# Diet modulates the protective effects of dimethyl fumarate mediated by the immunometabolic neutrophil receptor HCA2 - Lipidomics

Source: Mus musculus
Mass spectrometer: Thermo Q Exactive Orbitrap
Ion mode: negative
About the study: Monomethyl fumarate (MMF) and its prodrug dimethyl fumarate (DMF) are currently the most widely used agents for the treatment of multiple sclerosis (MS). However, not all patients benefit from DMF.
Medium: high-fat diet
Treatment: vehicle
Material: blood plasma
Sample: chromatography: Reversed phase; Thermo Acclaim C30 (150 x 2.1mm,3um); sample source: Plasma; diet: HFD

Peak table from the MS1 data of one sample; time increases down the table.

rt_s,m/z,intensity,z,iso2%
744,1248.540,8.1e4,-,-
744,899.615,7.9e4,-,-
744,1158.471,6.6e4,-,-
744,1252.534,6.0e4,-,-
744,903.512,3.6e4,-,-
748,912.597,7.5e5,1,-
748,780.594,7.3e5,1,13
748,954.510,6.4e5,1,-
748,784.588,6.0e5,1,-
748,1514.884,5.0e5,2,-
748,343.995,4.8e5,-,-
748,1549.381,4.6e5,1,-
748,982.694,4.6e5,1,-
748,870.670,4.4e5,-,-
748,764.527,4.3e5,1,-
748,2318.507,3.8e5,1,97
748,1022.498,3.0e5,1,-
748,824.665,2.9e5,-,-
748,896.641,2.5e5,-,-
748,1522.902,2.5e5,1,-
748,1588.167,2.4e5,1,-
748,2278.504,2.1e5,-,-
748,2386.492,2.0e5,1,101
748,1181.760,1.8e5,2,-
748,1562.895,1.8e5,1,-
748,1656.151,1.7e5,1,57
748,835.526,1.7e5,-,-
748,1720.249,1.6e5,1,-
748,808.506,1.5e5,-,-
748,1934.692,1.5e5,-,-
748,1582.874,1.5e5,2,-
748,2280.491,1.5e5,1,-
748,1968.192,1.4e5,1,-
748,1678.239,1.3e5,1,48
748,370.225,1.2e5,-,-
748,940.587,1.2e5,-,-
748,1724.137,1.1e5,1,81
748,964.630,1.1e5,-,-
748,1651.865,1.0e5,-,-
748,1546.157,9.5e4,1,-
748,1792.128,9.4e4,1,-
748,1751.229,8.9e4,-,-
748,1746.223,8.7e4,1,74
748,1937.148,8.6e4,-,-
748,1882.200,8.1e4,1,-
748,854.630,7.5e4,-,-
748,1924.203,6.8e4,-,-
748,1814.213,6.3e4,1,-
748,870.547,5.8e4,-,-
748,885.551,5.7e4,-,-
750,1086.589,6.3e5,1,24
750,1684.854,3.3e5,1,35
750,1617.366,2.1e5,-,-
750,780.557,2.0e5,-,-
750,872.598,1.7e5,1,59
750,1090.484,1.5e5,1,-
750,378.154,1.2e5,-,-
750,1683.243,1.1e5,-,-
750,1651.361,1.1e5,-,-
750,1284.239,1.1e5,-,-
750,926.651,9.9e4,-,-
750,1788.232,9.1e4,1,-
750,2454.475,8.7e4,1,109
750,1008.575,8.7e4,-,-
750,1856.221,8.6e4,-,-
750,1076.563,8.0e4,-,-
750,2417.458,7.6e4,-,-
750,1630.886,6.9e4,1,-
750,1752.844,6.9e4,1,-
750,1032.619,6.7e4,-,-
750,1144.547,5.8e4,-,-
750,609.343,5.3e4,-,-
755,1464.898,6.7e5,1,-
755,1154.576,3.7e5,1,24
755,1222.562,2.4e5,1,-
755,702.547,2.4e5,1,-
755,1532.884,1.0e5,-,-
755,932.915,8.9e4,2,-
755,898.921,8.7e4,-,-
755,1358.541,8.4e4,-,-
755,1100.605,7.6e4,-,-
755,1185.551,5.7e4,-,-
757,1290.550,1.7e5,1,-
760,897.636,6.7e5,1,-
760,965.623,3.2e5,1,-
760,810.605,2.6e5,1,-
760,1033.611,2.1e5,-,-
760,960.635,1.4e5,1,-
760,1467.899,1.4e5,-,-
760,1101.599,1.3e5,-,-
763,878.605,6.6e5,1,-
763,769.625,6.5e5,1,25
763,1557.861,5.2e5,-,-
763,1658.841,5.1e5,1,36
763,714.511,3.6e5,1,-
763,906.626,3.3e5,1,-
763,1496.885,3.1e5,1,34
763,501.433,2.8e5,-,-
763,1277.812,2.6e5,1,-
763,1536.879,2.6e5,-,-
763,1625.344,2.1e5,-,-
763,1373.852,1.5e5,1,-
763,919.910,1.4e5,-,-
763,2292.484,1.2e5,1,109
763,339.201,1.1e5,-,-
763,1565.865,1.0e5,-,-
763,1539.850,8.9e4,-,-
763,311.202,8.4e4,-,-
767,836.583,6.6e5,1,-
767,942.570,6.5e5,1,-
767,564.537,6.2e5,-,-
767,871.619,5.6e5,1,-
767,778.578,4.9e5,1,-
767,293.176,4.6e5,1,-
767,1010.556,3.6e5,1,-
767,939.606,2.6e5,-,-
767,2216.461,2.5e5,1,-
767,1078.546,2.3e5,-,-
767,2285.454,1.5e5,-,-
767,1007.597,1.5e5,-,-
767,820.616,1.0e5,-,-
767,344.999,5.7e4,-,-
770,1438.881,7.1e5,1,35
770,794.534,5.0e5,1,-
770,864.613,4.7e5,1,-
770,2242.476,3.3e5,1,93
770,756.593,3.0e5,1,-
770,1584.939,2.1e5,-,-
770,958.694,1.4e5,-,-
770,2310.467,1.3e5,1,101
770,952.588,1.3e5,-,-
770,1143.746,1.2e5,2,-
770,459.328,5.5e4,-,-
773,1594.199,3.5e5,1,50
773,888.535,2.6e5,1,-
773,1662.185,2.2e5,1,-
773,1730.175,1.8e5,1,-
773,956.523,1.7e5,-,-
773,862.559,1.4e5,-,-
773,1591.242,1.2e5,-,-
773,1659.229,7.7e4,1,-
776,846.624,7.8e5,1,24
776,894.623,7.5e5,1,-
776,832.527,4.4e5,1,-
776,876.635,3.4e5,1,-
776,1540.168,3.0e5,1,-
776,832.544,2.9e5,-,-
776,1486.903,2.2e5,1,-
776,1617.255,1.9e5,1,-
776,1608.154,1.7e5,1,-
776,1046.527,1.6e5,-,-
776,1039.584,6.7e4,-,-
776,1841.182,5.8e4,-,-
779,1666.323,7.5e5,1,63
779,1824.175,4.9e5,1,59
779,1734.312,4.1e5,1,68
779,869.679,3.7e5,1,-
779,2498.848,3.2e5,1,81
779,2432.868,3.0e5,-,-
779,2430.866,3.0e5,-,-
779,2476.798,2.8e5,1,-
779,2566.838,2.5e5,1,102
779,849.596,2.5e5,1,-
779,937.664,2.4e5,1,-
779,1251.792,2.2e5,1,-
779,888.628,2.1e5,-,-
779,890.569,2.1e5,1,59
779,2522.908,2.1e5,-,-
779,899.689,2.0e5,1,-
779,1039.651,2.0e5,-,-
779,2634.822,1.9e5,1,-
779,2590.889,1.9e5,1,-
779,1870.285,1.8e5,1,84
779,856.604,1.8e5,-,-
779,2543.793,1.7e5,1,-
779,2702.811,1.5e5,1,92
779,773.534,1.4e5,-,-
779,2612.757,1.3e5,1,-
779,1701.219,1.3e5,1,99
779,1030.556,1.2e5,-,-
779,1678.163,1.2e5,1,-
779,1794.267,1.1e5,-,-
779,1633.232,1.1e5,1,-
779,1770.212,1.1e5,1,-
779,1728.230,1.1e5,-,-
779,962.568,1.1e5,-,-
779,1838.203,9.7e4,1,-
779,1131.604,8.4e4,-,-
779,1909.171,7.1e4,-,-
779,786.601,6.7e4,-,-
779,916.576,6.1e4,-,-
783,1847.230,5.7e5,1,67
783,822.581,4.5e5,1,54
783,914.615,3.3e5,1,20
783,1915.215,3.2e5,1,79
783,845.637,2.9e5,-,-
783,1802.299,2.8e5,1,90
783,1892.159,2.8e5,1,62
783,1983.201,2.3e5,1,54
783,982.601,2.2e5,1,-
783,913.621,2.0e5,-,-
783,870.622,1.9e5,-,-
783,1005.654,1.7e5,1,-
783,1960.145,1.6e5,1,67
783,1939.275,1.6e5,-,-
783,872.654,1.5e5,1,-
783,917.587,1.3e5,1,-
783,2771.791,1.3e5,1,-
783,886.601,1.2e5,-,-
783,1098.543,1.2e5,-,-
783,981.606,1.2e5,-,-
783,1906.186,1.1e5,1,-
783,940.638,1.0e5,-,-
783,1746.155,8.7e4,1,-
783,1052.551,5.8e4,-,-
783,1268.574,4.9e4,-,-
787,1127.610,6.4e5,1,19
787,1172.546,5.4e5,1,21
787,958.558,2.0e5,1,38
787,1050.589,1.9e5,1,-
787,2051.188,1.4e5,1,73
787,1073.637,1.2e5,-,-
787,2120.179,1.2e5,-,-
787,1049.594,1.0e5,-,-
787,2028.132,9.9e4,1,-
787,944.621,9.8e4,-,-
787,1117.581,9.2e4,-,-
787,1974.168,8.2e4,1,-
787,1012.611,7.6e4,-,-
787,1209.613,7.6e4,-,-
787,2097.125,7.5e4,-,-
789,1195.600,3.9e5,1,25
789,1240.532,3.5e5,1,19
789,1263.586,2.3e5,1,-
789,1308.520,2.1e5,1,-
789,982.692,2.0e5,-,-
789,1026.543,1.8e5,1,58
789,1118.577,1.7e5,1,-
789,1376.508,1.5e5,1,-
789,976.630,1.5e5,1,-
789,1186.565,1.4e5,-,-
789,1331.572,1.2e5,1,-
789,1094.527,1.1e5,1,-
789,1254.553,1.1e5,1,-
789,1141.628,1.0e5,-,-
789,1399.561,1.0e5,-,-
789,1162.516,9.5e4,-,-
789,1053.560,9.3e4,-,-
789,1080.600,8.0e4,-,-
789,1322.541,7.0e4,1,-
789,1230.504,6.7e4,-,-
789,1467.550,6.3e4,-,-
789,1185.569,5.7e4,-,-
793,826.645,7.2e5,1,-
793,780.638,4.2e5,1,-
793,764.527,1.8e5,-,-
793,1044.619,9.0e4,-,-
793,1444.497,8.1e4,-,-
793,985.574,8.1e4,-,-
793,1122.551,4.9e4,-,-
793,1189.531,4.4e4,-,-
795,860.584,5.1e5,1,-
795,1548.879,2.5e5,1,54
795,1211.803,2.3e5,1,-
795,1165.797,1.6e5,1,-
795,709.555,1.4e5,-,-
795,718.541,9.8e4,-,-
795,1686.252,7.1e4,-,-
795,1617.871,6.2e4,-,-
799,844.551,7.4e5,1,16
799,796.551,5.4e5,1,-
799,994.601,4.6e5,1,20
799,950.614,4.0e5,1,22
799,798.605,3.8e5,1,-
799,864.537,2.3e5,1,-
799,932.526,1.8e5,1,-
799,1000.513,1.2e5,-,-
799,819.620,1.1e5,-,-
799,1023.582,1.0e5,1,-
799,955.591,9.6e4,-,-
799,767.610,9.0e4,-,-
799,1068.501,8.3e4,-,-
799,1753.231,6.6e4,-,-
799,1821.222,6.5e4,1,-
799,1957.186,5.0e4,-,-
799,1290.550,4.9e4,-,-
799,990.570,4.0e4,-,-
799,1136.484,3.8e4,-,-
802,1033.610,6.7e5,1,17
802,1101.598,4.5e5,1,17
802,912.539,3.6e5,1,-
802,1169.586,3.1e5,1,19
802,980.526,2.5e5,1,-
802,1237.572,2.4e5,1,-
802,1018.602,2.4e5,1,23
802,1086.589,1.8e5,1,23
802,1048.514,1.8e5,1,-
802,1305.561,1.5e5,1,-
802,934.618,1.5e5,1,-
802,822.609,1.3e5,1,-
802,1116.502,1.1e5,-,-
802,1373.549,1.1e5,1,-
802,1154.577,1.0e5,1,-
802,887.605,9.9e4,1,-
802,1002.606,9.4e4,1,-
802,1047.628,9.2e4,1,-
802,911.655,9.0e4,-,-
802,771.577,8.8e4,-,-
802,979.643,7.6e4,-,-
802,1222.563,7.6e4,1,-
802,1070.593,7.3e4,1,-
802,843.664,7.1e4,-,-
802,1184.490,6.7e4,-,-
802,1441.536,6.6e4,-,-
802,1183.603,6.4e4,-,-
802,1115.617,6.2e4,1,-
802,1138.580,5.9e4,1,-
802,1159.559,5.5e4,-,-
802,1509.525,4.7e4,-,-
802,984.573,4.4e4,-,-
802,1358.538,4.2e4,-,-
802,899.588,4.1e4,-,-
802,848.596,3.8e4,-,-
806,812.547,1.8e5,1,-
806,880.535,1.0e5,1,-
806,881.682,7.1e4,-,-
806,966.572,5.6e4,1,-
806,1016.510,5.2e4,-,-
806,1319.574,4.8e4,-,-
806,1058.560,3.6e4,-,-
809,824.622,9.1e4,1,-
809,688.592,8.4e4,-,-
809,642.586,6.8e4,-,-
809,948.523,6.8e4,1,-
811,838.601,5.1e5,1,-
811,868.648,4.4e5,-,-
811,1468.895,4.2e5,1,38
811,1456.894,3.6e5,1,36
811,722.517,2.8e5,1,-
811,1381.863,2.0e5,1,39
811,940.684,1.8e5,1,19
811,934.661,1.3e5,1,-
811,906.588,9.7e4,1,20
811,974.576,6.7e4,1,-
811,1536.882,6.3e4,-,-
811,1008.674,5.3e4,-,-
811,1042.566,4.7e4,1,-
811,1110.550,4.6e4,-,-
813,869.651,6.7e5,1,14
813,920.649,6.5e5,1,17
813,896.688,2.7e5,1,16
813,988.637,1.8e5,1,17
813,1449.851,9.8e4,1,50
813,1100.841,8.4e4,1,-
813,1524.882,6.9e4,-,-
813,936.636,6.6e4,1,-
813,866.676,6.6e4,-,-
813,1004.622,6.2e4,1,-
813,910.618,4.7e4,-,-
813,1056.624,4.3e4,-,-
813,1562.895,4.0e4,1,-
813,1072.611,3.9e4,-,-
813,1140.598,3.8e4,-,-
813,812.586,3.3e4,-,-
815,1494.911,2.1e5,1,47
815,894.665,1.8e5,1,-
815,918.663,1.0e5,-,-
815,962.654,3.9e4,-,-
817,529.465,1.5e5,1,-
817,786.570,1.4e5,1,-
817,916.650,8.2e4,-,-
817,748.534,7.5e4,1,-
817,966.701,4.9e4,1,-
817,612.560,4.8e4,-,-
817,525.434,3.9e4,-,-
817,566.554,3.4e4,-,-
817,820.588,3.4e4,-,-
821,764.564,1.8e5,1,21
821,1034.740,6.1e4,1,-
821,1280.570,3.5e4,1,-
821,832.550,3.4e4,-,-
822,609.561,7.9e5,1,8
822,862.601,5.4e5,1,-
822,1062.591,3.2e5,1,19
822,1130.578,2.5e5,1,18
822,1198.566,1.8e5,1,24
822,1266.552,1.3e5,1,-
822,930.589,1.1e5,1,-
822,1334.539,1.1e5,1,28
822,1402.526,7.3e4,1,-
822,653.587,6.3e4,1,-
822,998.578,6.1e4,1,-
822,1470.514,5.4e4,1,-
822,1120.547,4.5e4,-,-
822,1134.555,4.0e4,1,-
822,1538.503,3.9e4,1,-
822,1256.519,3.3e4,1,62
822,857.737,3.3e4,-,-
825,563.555,3.6e5,1,9
825,626.551,2.7e5,1,-
